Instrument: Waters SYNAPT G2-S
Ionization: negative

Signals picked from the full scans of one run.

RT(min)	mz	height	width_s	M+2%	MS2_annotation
3.88	295.028	9.9e4	25	-	C13H11O6S-
3.88	199.007	2.0e4	16	-	C8H7O4S-
3.88	169.066	5.2e3	25	-
3.88	453.138	5.1e3	20	-
3.88	215.071	4.8e3	28	-
3.88	449.201	2.8e3	16	-
3.88	149.061	2.1e3	16	-
3.88	289.166	1.6e3	15	-
3.94	229.017	1.7e4	12	-
3.94	457.134	5.3e3	15	-
3.94	479.116	2.6e3	15	-
3.94	359.134	2.4e3	23	-
3.94	171.082	2.0e3	25	-
3.94	355.102	1.9e3	16	-
3.94	201.022	1.6e3	15	-
3.94	183.103	1.6e3	15	-
4.02	217.017	7.2e4	13	-	C8H9O5S-
4.02	391.102	1.5e4	16	-
4.02	273.043	1.5e4	20	-
4.02	193.035	9.9e3	16	-
4.02	425.144	9.1e3	12	-
4.02	137.061	6.9e3	13	-
4.02	459.089	6.1e3	20	-
4.02	397.113	3.3e3	20	-
4.08	383.170	2.9e3	28	-
4.16	242.997	2.4e3	16	-
4.16	263.091	2.0e3	28	-
4.22	187.098	2.3e4	12	-	C9H15O4-
4.22	209.080	1.5e4	12	-	C9H14NaO4-
4.22	355.049	5.6e3	13	-
4.22	125.097	4.7e3	12	-
4.22	361.149	4.3e3	16	-
4.22	447.185	3.4e3	16	-
4.22	241.108	2.7e3	20	-
4.22	297.043	2.0e3	28	-
4.30	507.147	1.0e4	23	-
4.30	486.169	8.2e3	20	-
4.30	427.197	2.6e3	20	-
4.30	399.128	1.6e3	40	-
4.35	497.238	1.5e4	15	-
